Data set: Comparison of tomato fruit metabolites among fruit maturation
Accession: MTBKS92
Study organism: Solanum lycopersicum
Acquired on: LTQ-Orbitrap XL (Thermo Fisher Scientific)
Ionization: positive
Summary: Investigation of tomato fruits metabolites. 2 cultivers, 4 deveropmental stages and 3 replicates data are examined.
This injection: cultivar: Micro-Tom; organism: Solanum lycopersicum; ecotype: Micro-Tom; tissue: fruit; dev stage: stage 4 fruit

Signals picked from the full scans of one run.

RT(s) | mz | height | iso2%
720 | 272.092 | 3.9e4 | -
722 | 236.092 | 3.0e5 | -
722 | 237.087 | 2.0e5 | -
722 | 152.071 | 1.2e5 | -
722 | 111.044 | 1.2e5 | -
722 | 340.197 | 9.2e4 | -
722 | 206.045 | 8.6e4 | -
722 | 164.071 | 7.7e4 | -
722 | 627.156 | 5.6e4 | -
722 | 189.055 | 5.3e4 | -
722 | 327.504 | 4.9e4 | -
722 | 636.278 | 4.2e4 | -
722 | 138.055 | 4.1e4 | -
723 | 325.139 | 2.6e5 | -
723 | 504.219 | 2.2e5 | -
723 | 276.217 | 5.9e4 | -
723 | 274.128 | 3.9e4 | -
725 | 556.148 | 2.4e5 | -
725 | 129.127 | 6.1e4 | -
725 | 251.034 | 5.4e4 | -
725 | 437.202 | 5.0e4 | -
725 | 143.107 | 4.4e4 | -
726 | 444.165 | 6.2e4 | -
728 | 309.191 | 1.0e5 | -
728 | 327.509 | 6.4e4 | -
728 | 150.020 | 6.4e4 | -
728 | 462.176 | 5.5e4 | -
729 | 147.138 | 5.5e4 | -
729 | 388.254 | 4.4e4 | -
729 | 334.186 | 4.4e4 | -
729 | 378.044 | 4.2e4 | -
729 | 572.144 | 4.2e4 | -
731 | 225.076 | 3.8e5 | -
731 | 387.128 | 1.0e5 | -
731 | 404.155 | 9.4e4 | -
731 | 237.095 | 4.0e4 | -
732 | 356.191 | 9.0e4 | -
732 | 406.243 | 6.7e4 | -
735 | 806.308 | 4.4e4 | -
735 | 584.255 | 4.2e4 | -
735 | 406.124 | 3.9e4 | -
740 | 654.297 | 4.2e4 | -
741 | 816.350 | 1.8e5 | -
741 | 199.157 | 5.3e4 | -
741 | 577.840 | 4.1e4 | -
743 | 209.154 | 6.4e4 | -
744 | 638.229 | 2.9e5 | -
744 | 389.217 | 7.5e4 | -
744 | 776.261 | 4.0e4 | -
746 | 361.149 | 1.5e5 | -
746 | 420.186 | 8.1e4 | -
746 | 193.086 | 6.2e4 | -
749 | 626.229 | 1.8e5 | -
749 | 274.201 | 6.5e4 | -
749 | 264.146 | 4.3e4 | -
749 | 507.171 | 4.1e4 | -
750 | 456.171 | 1.7e5 | -
750 | 387.201 | 6.8e4 | -
752 | 199.150 | 5.4e4 | -
752 | 171.138 | 3.9e4 | -
753 | 889.261 | 1.0e5 | -
753 | 155.070 | 7.3e4 | -
753 | 572.255 | 6.5e4 | -
753 | 199.154 | 6.1e4 | -
753 | 145.052 | 5.8e4 | -
753 | 445.086 | 4.2e4 | -
753 | 192.055 | 4.1e4 | -
753 | 245.041 | 4.0e4 | -
754 | 146.053 | 3.4e5 | -
754 | 216.123 | 2.9e5 | -
754 | 385.092 | 2.1e5 | -
754 | 161.044 | 2.0e5 | -
754 | 253.071 | 1.8e5 | -
754 | 146.081 | 1.6e5 | -
754 | 223.118 | 1.6e5 | -
754 | 414.045 | 1.4e5 | -
754 | 271.081 | 1.4e5 | -
754 | 290.076 | 1.4e5 | -
754 | 243.086 | 1.3e5 | -
754 | 144.066 | 1.3e5 | -
754 | 116.071 | 1.1e5 | -
754 | 160.097 | 1.0e5 | -
754 | 117.055 | 9.7e4 | -
754 | 104.071 | 9.1e4 | -
754 | 273.076 | 9.1e4 | -
754 | 217.071 | 9.0e4 | -
754 | 178.086 | 8.9e4 | -
754 | 175.060 | 8.6e4 | -
754 | 246.134 | 8.2e4 | -
754 | 162.076 | 7.6e4 | -
754 | 187.060 | 7.2e4 | -
754 | 131.034 | 6.8e4 | -
754 | 181.050 | 6.8e4 | -
754 | 251.175 | 6.6e4 | -
754 | 110.060 | 6.6e4 | -
754 | 196.097 | 6.3e4 | -
754 | 189.076 | 6.2e4 | -
754 | 157.050 | 6.2e4 | -
754 | 184.097 | 6.1e4 | -
754 | 208.030 | 6.0e4 | -
